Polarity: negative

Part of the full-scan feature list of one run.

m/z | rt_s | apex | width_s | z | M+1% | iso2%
480.660 | 8 | 1.5e1 | 10 | - | - | -
418.767 | 8 | 1.4e1 | 6 | - | - | -
496.700 | 9 | 1.6e1 | 4 | - | - | -
299.776 | 10 | 3.5e1 | 7 | - | - | -
145.893 | 10 | 1.6e1 | 20 | - | - | -
276.793 | 10 | 1.1e1 | 6 | - | - | -
166.884 | 11 | 1.9e1 | 5 | - | - | -
316.765 | 11 | 1.7e1 | 7 | - | - | -
216.813 | 11 | 1.3e1 | 8 | - | - | -
298.781 | 12 | 3.5e1 | 24 | - | - | -
244.848 | 12 | 1.8e1 | 10 | - | - | -
444.669 | 13 | 3.4e1 | 8 | - | - | -
366.713 | 13 | 3.3e1 | 13 | - | - | -
246.846 | 13 | 2.9e1 | 12 | - | - | -
396.812 | 13 | 2.7e1 | 6 | - | - | -
218.819 | 13 | 2.2e1 | 20 | - | - | -
217.823 | 13 | 2.1e1 | 9 | - | - | -
496.709 | 13 | 1.5e1 | 15 | - | - | -
297.794 | 13 | 1.3e1 | 5 | - | - | -
237.865 | 14 | 1.2e1 | 16 | - | - | -
354.707 | 14 | 1.1e1 | 10 | - | - | -
364.707 | 15 | 3.5e1 | 11 | - | - | -
450.657 | 15 | 2.6e1 | 12 | - | - | -
148.893 | 15 | 2.2e1 | 11 | - | - | -
247.926 | 15 | 2.1e1 | 16 | - | - | -
518.598 | 15 | 1.3e1 | 6 | - | - | -
402.796 | 15 | 1.2e1 | 9 | - | - | -
316.854 | 15 | 9.8e0 | 7 | - | - | -
359.700 | 16 | 2.7e1 | 14 | - | - | -
437.657 | 16 | 2.1e1 | 9 | - | - | -
394.813 | 17 | 2.4e1 | 27 | - | - | -
243.851 | 17 | 1.8e1 | 14 | - | - | -
216.817 | 18 | 2.4e1 | 14 | - | - | -
539.697 | 18 | 1.7e1 | 9 | - | - | -
372.705 | 18 | 1.7e1 | 10 | - | - | -
681.491 | 18 | 1.7e1 | 5 | - | - | -
685.520 | 18 | 1.3e1 | 4 | - | - | -
548.589 | 18 | 1.3e1 | 8 | - | - | -
246.924 | 19 | 3.4e1 | 10 | - | - | -
247.926 | 19 | 2.1e1 | 16 | - | - | -
